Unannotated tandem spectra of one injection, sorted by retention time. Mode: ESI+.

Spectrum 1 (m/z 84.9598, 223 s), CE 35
56.0402  547
56.9650  1000
67.0546  703
82.9552  549

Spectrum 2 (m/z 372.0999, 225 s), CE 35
61.0106  54
73.0472  1000
73.0968  19
74.0468  157
74.0506  100
91.0579  811
92.0572  146
92.0610  69
111.0444  33
129.0551  28
167.0557  29
267.0001  29
267.9997  40
268.9792  155
269.9792  203
282.0527  24
284.0312  25
285.0110  415
286.0110  575
300.0630  61
355.0706  102
356.0718  633

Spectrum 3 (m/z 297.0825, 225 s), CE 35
73.0473  725
91.0579  508
126.0231  101
136.0746  96
214.8193  122
225.0441  312
241.8104  122
267.0007  1000
281.0527  797
283.0314  994

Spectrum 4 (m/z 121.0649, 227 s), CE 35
56.9651  648
63.0077  64
65.9895  68
80.9272  82
84.9602  1000
89.9782  84
97.0016  78
102.9708  129
116.0597  71
121.0652  72

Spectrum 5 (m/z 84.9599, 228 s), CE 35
57.7837  900
59.6273  875
59.9680  1000
61.8608  898
66.9502  914
79.4557  864
80.7138  857

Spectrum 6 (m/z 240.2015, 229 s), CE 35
115.0218  682
166.1734  695
176.0564  676
240.2027  1000

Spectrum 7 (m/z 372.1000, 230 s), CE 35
61.0107  36
73.0473  1000
74.0469  139
74.0506  101
91.0579  966
92.0573  128
92.0610  86
111.0445  48
129.0553  34
149.0453  39
167.0563  42
267.0006  26
268.0005  49
268.9798  161
269.9797  191
284.0329  24
285.0109  437
286.0109  605
299.0617  28
300.0623  34
355.0718  74
356.0719  536

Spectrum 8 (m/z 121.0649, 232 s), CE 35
51.0365  92
56.9652  534
60.8966  79
77.0796  91
84.9602  1000
88.9395  84
95.0496  103
121.0651  94

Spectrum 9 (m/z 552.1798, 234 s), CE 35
137.0464  22
152.0574  1000
284.1002  115

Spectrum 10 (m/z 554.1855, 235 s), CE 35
137.0462  19
152.0573  1000
153.0542  79
153.0607  285
154.0628  41
284.0997  56
285.1032  54
286.1046  34

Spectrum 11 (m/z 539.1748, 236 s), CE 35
137.0464  1000
138.0432  75
138.0495  272
139.0511  34
269.0888  19
270.0921  15

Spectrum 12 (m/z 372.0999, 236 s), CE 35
61.0107  41
70.0738  31
73.0472  1000
74.0468  153
74.0506  110
75.0262  28
84.0447  27
91.0579  979
92.0572  152
92.0611  109
129.0549  25
152.0573  52
167.0559  29
267.0001  30
268.0012  45
268.9792  138
269.9793  197
285.0109  442
286.0110  645
300.0632  52
355.0709  99
356.0717  657

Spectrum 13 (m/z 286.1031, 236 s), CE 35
110.0353  26
111.0385  14
135.0307  62
136.0338  34
137.0354  10
152.0573  1000
153.0415  56
153.0542  96
153.0607  375
154.0629  172

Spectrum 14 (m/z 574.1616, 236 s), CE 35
92.1067  19
120.0244  17
131.1252  15
159.0283  162
174.0393  872
230.7955  19
288.9366  18
291.0709  122
293.0308  18
306.0821  1000
307.0450  28
397.8730  18
417.6752  21

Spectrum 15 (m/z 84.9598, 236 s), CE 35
55.7166  911
75.6741  926
75.6882  1000
81.0358  953

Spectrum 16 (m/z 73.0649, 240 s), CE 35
55.0546  1000
73.0651  423

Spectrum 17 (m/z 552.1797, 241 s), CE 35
152.0573  1000
194.9459  695
249.2089  819
476.2549  748

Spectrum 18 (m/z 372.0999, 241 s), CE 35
61.0107  27
73.0472  1000
74.0468  150
74.0504  94
75.0263  30
91.0578  965
92.0572  147
92.0610  110
111.0444  31
149.0453  34
167.0555  33
169.0349  33
266.9993  32
268.0008  42
268.9792  163
269.9789  204
285.0106  491
286.0108  785
299.0629  39
300.0635  79
355.0716  112
356.0717  885

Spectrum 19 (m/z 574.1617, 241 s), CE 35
82.8826  849
89.0917  889
229.1481  773
256.7445  746
257.1991  827
317.2856  820
330.8226  853
343.0534  1000
363.8988  894
522.6061  864
566.7082  901

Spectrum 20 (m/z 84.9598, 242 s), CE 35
55.3987  773
62.1542  858
63.9380  1000
72.0616  796

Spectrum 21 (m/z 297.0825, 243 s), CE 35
59.0270  171
73.0470  541
82.9283  149
91.0576  442
225.0438  249
256.0241  178
266.9996  944
281.0521  737
283.0314  1000

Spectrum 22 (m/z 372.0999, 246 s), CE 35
61.0107  27
72.0812  27
73.0472  1000
74.0468  153
74.0506  114
91.0578  805
92.0573  153
92.0610  73
101.0600  45
111.0446  54
129.0551  45
147.0657  26
149.0454  47
268.0015  32
268.9795  169
269.9798  178
285.0110  440
286.0107  610
299.0630  33
300.0634  64
355.0707  101
356.0721  636

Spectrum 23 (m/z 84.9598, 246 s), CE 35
57.9914  944
58.9391  845
64.0785  886
67.0546  1000

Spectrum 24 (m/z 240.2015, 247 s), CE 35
52.9035  673
59.0639  726
65.0440  727
80.9553  720
117.1349  684
146.9892  784
217.0080  717
240.2027  1000

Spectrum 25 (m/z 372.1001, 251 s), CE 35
61.0106  38
73.0472  1000
74.0468  147
74.0504  102
91.0579  860
92.0573  118
92.0610  83
101.0600  30
111.0447  37
129.0552  43
138.0377  26
151.0252  30
267.0004  33
268.0002  40
268.9791  135
269.9797  178
285.0110  518
286.0107  639
299.0619  31
300.0637  39
355.0715  106
356.0717  745

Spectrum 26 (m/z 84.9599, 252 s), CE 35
62.9165  978
75.8837  953
75.9178  1000
79.9315  937

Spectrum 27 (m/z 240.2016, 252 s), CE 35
63.0440  536
132.8794  549
173.1540  674
237.7991  668
240.2021  1000

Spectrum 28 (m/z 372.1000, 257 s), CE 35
61.0109  35
73.0472  1000
74.0468  123
74.0506  85
75.0268  27
91.0578  837
92.0574  141
92.0612  76
101.0602  34
105.0735  28
111.0445  29
129.0553  40
168.9519  26
267.0002  51
268.0007  60
268.9792  131
269.9796  201
285.0107  331
286.0108  526
300.0647  50
355.0717  113
356.0718  622

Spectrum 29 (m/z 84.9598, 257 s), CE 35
53.3140  840
58.5154  702
60.9875  824
64.7267  1000
70.2635  980
73.5133  842

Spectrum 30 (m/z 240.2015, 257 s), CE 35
53.5855  780
55.5749  773
55.6835  872
58.7869  798
86.8572  898
95.7836  914
113.7970  746
240.2036  1000

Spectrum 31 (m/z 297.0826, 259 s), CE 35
59.9777  161
67.8920  150
73.0470  628
91.0576  344
149.9984  175
161.9989  170
212.2326  152
225.0440  295
241.8773  204
255.1721  203
265.0215  226
267.0002  949
281.0522  874
283.0322  1000

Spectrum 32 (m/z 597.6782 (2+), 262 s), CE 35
97.0289  512
126.0555  124
128.0712  151
138.0555  1000
144.0661  193
168.0662  239
173.0927  562
186.0768  234
239.1036  145
284.1256  67
302.1357  272
329.1354  67
333.1780  95
373.1735  98
395.6785  624
396.1800  164
405.0115  98
445.1944  110
462.2209  132
516.2319  240
605.2803  369
606.2830  92

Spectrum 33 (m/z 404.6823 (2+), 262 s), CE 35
73.0472  205
91.0576  87
96.0448  114
97.0288  81
126.0556  160
128.0712  363
138.0555  1000
139.0588  85
144.0660  190
168.0661  113
173.0927  436
173.1290  232
201.1240  115
205.0827  82
239.1033  183
286.0112  98
287.0079  89
302.1358  128
320.0731  179
356.0717  217
357.0686  252
516.2310  190

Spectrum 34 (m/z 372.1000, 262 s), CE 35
73.0472  1000
74.0466  100
74.0504  115
75.0264  34
91.0578  972
92.0572  150
92.0610  79
101.0600  35
111.0445  37
129.0551  35
147.0655  41
149.0453  41
267.0004  30
268.0006  34
268.9792  161
269.9793  180
283.0316  39
285.0105  484
286.0108  648
300.0631  77
355.0712  122
356.0721  623

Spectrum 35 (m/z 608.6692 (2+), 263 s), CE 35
97.0286  56
128.0712  98
138.0555  96
173.0927  286
200.9331  251
216.9876  64
239.1036  86
249.0490  124
296.9543  81
302.1357  174
329.0164  120
333.1792  48
347.0259  143
373.1727  45
426.9931  1000
427.9952  88
445.1949  52
462.2210  43
516.2328  124
605.2797  127
701.3011  68
790.3521  84

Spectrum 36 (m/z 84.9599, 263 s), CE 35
53.8242  705
56.4816  1000
71.7624  771

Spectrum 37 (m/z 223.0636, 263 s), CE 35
68.0390  92
73.0470  269
81.0284  89
81.0702  116
84.9600  93
128.9864  89
149.0239  214
159.8429  101
209.0122  1000
223.0647  377

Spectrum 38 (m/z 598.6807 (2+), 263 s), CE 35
97.0289  513
126.0555  123
128.0712  156
138.0555  1000
139.0589  160
144.0661  195
168.0661  275
173.0927  538
174.0965  118
186.0768  211
239.1035  135
302.1356  237
373.1729  86
395.6789  231
396.1795  243
396.6814  202
445.1952  93
462.2212  108
516.2325  159
517.2361  122
605.2801  231
606.2841  200

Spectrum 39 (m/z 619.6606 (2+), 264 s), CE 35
52.4996  76
60.3949  76
66.7779  121
70.1671  84
81.3336  87
150.0030  97
173.5342  272
200.9331  281
222.9708  90
249.0488  83
260.4308  89
329.0172  92
347.0269  111
374.8208  81
426.9931  1000
427.9975  88
448.9742  247
662.2835  83
716.4706  88
768.5278  89
812.3309  288
1222.1420  97

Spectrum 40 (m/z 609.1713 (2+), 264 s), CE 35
97.0289  188
128.0710  159
138.0556  219
173.0925  404
174.0958  78
200.9331  293
216.9879  78
239.1036  71
249.0495  138
296.9540  113
302.1355  150
329.0162  125
333.1781  58
347.0263  144
407.1652  65
426.9932  1000
427.9957  169
445.1943  56
462.2214  57
516.2359  57
605.2811  127
606.2819  71

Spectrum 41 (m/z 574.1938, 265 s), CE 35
83.0105  13
113.0212  12
208.0588  49
209.0622  19
226.0693  145
227.0733  50
298.0908  1000
299.0942  644

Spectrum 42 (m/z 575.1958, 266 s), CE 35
138.0553  76
210.0622  55
226.0693  172
227.0731  96
279.8473  57
298.0909  1000
299.0941  899
300.0663  81
300.0957  666
392.2127  53
399.2939  60
447.5396  52
539.8940  59

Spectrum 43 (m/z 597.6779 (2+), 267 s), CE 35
97.0289  451
126.0557  108
128.0712  169
138.0555  1000
139.0588  63
144.0660  251
168.0661  224
173.0927  594
186.0768  250
239.1031  115
284.1256  68
302.1357  228
333.1786  82
373.1739  67
395.6783  569
396.1799  141
405.0123  68
445.1943  95
462.2231  93
516.2321  258
605.2795  369
606.2837  77

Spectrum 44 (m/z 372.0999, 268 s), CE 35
61.0107  42
70.0654  59
73.0472  1000
74.0468  198
74.0504  130
75.0264  31
91.0579  935
92.0573  134
92.0611  116
111.0444  43
129.0552  48
149.0456  35
169.0057  31
268.9796  141
269.9793  244
282.0523  41
285.0107  415
286.0107  613
300.0637  74
340.0399  32
355.0711  90
356.0721  594

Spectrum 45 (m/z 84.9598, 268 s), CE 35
52.1185  884
61.3225  1000
62.7178  854
68.3124  896
72.5121  866
80.2335  952

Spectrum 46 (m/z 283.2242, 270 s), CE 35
55.0545  77
55.8926  58
57.0701  102
69.0702  104
83.0860  86
85.9906  72
120.0811  60
125.0652  60
137.8165  65
283.2253  1000

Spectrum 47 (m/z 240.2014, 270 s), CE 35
70.0579  889
120.0811  846
148.8204  867
149.9770  725
149.9960  1000
150.0043  902
165.0716  723
240.2015  720

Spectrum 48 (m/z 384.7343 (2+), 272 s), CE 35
54.1722  74
64.3170  69
70.0656  896
84.0811  295
86.0968  521
94.8689  75
116.0710  621
121.9583  75
129.1026  296
136.0619  83
178.6617  68
212.2561  75
225.0437  86
259.5855  70
328.1945  318
328.6964  140
384.7357  1000
443.2650  73
528.5206  77
540.3153  82
558.3275  105
653.3997  87

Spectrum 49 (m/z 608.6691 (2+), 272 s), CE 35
73.6475  78
79.7891  80
97.0288  88
128.0709  83
138.0555  93
173.0926  267
200.9330  303
216.9874  102
249.0491  127
296.9548  163
297.7110  76
302.1345  145
324.1716  82
329.0164  111
340.6789  83
343.2670  79
347.0266  173
356.7637  77
426.9937  1000
435.6022  99
605.2838  137
1182.0276  94

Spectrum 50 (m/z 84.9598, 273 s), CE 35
61.0016  930
69.1592  1000
71.8994  764
75.9111  928

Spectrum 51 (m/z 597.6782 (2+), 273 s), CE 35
97.0289  528
98.0602  66
126.0553  136
128.0711  152
138.0555  1000
144.0657  132
168.0664  242
173.0927  468
186.0769  260
204.0871  79
239.1033  160
301.1403  66
302.1358  242
333.1779  86
373.1726  83
395.6782  487
396.1793  139
445.1949  138
462.2206  140
516.2312  233
605.2817  367
606.2831  71

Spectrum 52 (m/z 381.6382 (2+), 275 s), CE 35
78.7463  115
84.0448  1000
85.0287  105
102.0554  463
120.0813  174
130.0504  644
148.0609  319
166.0871  159
168.0661  370
214.0714  240
216.1138  482
261.1361  106
262.1191  161
345.1573  513
373.1519  241
390.1783  333
428.2880  108
474.1994  119
486.1752  194
502.1957  346
503.2009  194
615.2179  114

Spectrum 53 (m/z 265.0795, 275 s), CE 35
79.7194  437
103.3832  432
105.1527  410
135.5249  438
135.8610  508
137.4127  461
265.0804  1000

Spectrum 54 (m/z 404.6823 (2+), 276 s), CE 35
73.0472  68
84.0448  123
96.0448  64
98.0605  76
126.0555  312
128.0712  317
138.0555  1000
139.0588  61
144.0660  215
168.0662  171
173.0927  442
186.0770  110
239.1034  141
302.1358  203
333.1775  61
356.0715  78
357.0684  73
445.1943  103
516.2324  220
517.2336  66
605.2800  111
606.2830  62

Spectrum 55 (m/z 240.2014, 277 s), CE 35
54.2517  521
54.6108  517
66.9575  573
71.2084  642
78.1376  503
80.2583  633
98.1916  587
110.0836  629
173.5462  1000

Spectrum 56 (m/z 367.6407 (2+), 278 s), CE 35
67.3802  81
83.6628  93
83.7816  83
84.0448  339
102.0552  217
113.9068  87
114.0302  123
130.0502  172
148.0609  173
165.0721  150
168.0661  107
173.5347  270
188.6869  86
214.0715  117
216.1141  1000
217.1172  123
236.0784  118
345.1571  184
347.1493  83
458.1799  97
475.2039  108
609.0748  89

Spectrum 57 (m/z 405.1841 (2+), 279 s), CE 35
84.0448  189
96.0446  84
98.0604  59
126.0555  272
128.0712  309
138.0555  1000
139.0584  79
144.0661  187
168.0664  141
173.0927  462
173.5364  59
186.0764  112
239.1033  133
287.0083  73
302.1360  194
333.1787  49
357.0687  150
445.1939  90
462.2207  52
516.2321  208
517.2350  77
605.2791  151

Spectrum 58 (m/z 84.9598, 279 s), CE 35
51.6610  965
53.3059  976
53.3215  924
57.2069  954
62.8481  921
63.5236  821
64.2958  940
64.3052  985
67.1670  1000
68.9862  843
72.0574  922
82.5080  961

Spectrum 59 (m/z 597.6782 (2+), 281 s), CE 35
59.0742  97
66.0813  95
71.9284  108
97.0289  608
126.0554  167
128.0709  137
138.0556  1000
144.0660  264
168.0663  234
173.0925  603
186.0766  271
239.1044  102
302.1366  243
329.1363  115
373.1741  124
395.6770  495
396.1782  93
405.0108  138
462.2217  120
516.2320  344
605.2789  411
957.2624  103

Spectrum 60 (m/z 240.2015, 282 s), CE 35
70.0148  735
114.9202  679
120.1523  780
142.8771  867
157.0491  707
229.8924  684
240.2024  1000

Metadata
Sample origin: Vibrio cholerae
Mass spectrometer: Thermo Fusion Orbitrap
This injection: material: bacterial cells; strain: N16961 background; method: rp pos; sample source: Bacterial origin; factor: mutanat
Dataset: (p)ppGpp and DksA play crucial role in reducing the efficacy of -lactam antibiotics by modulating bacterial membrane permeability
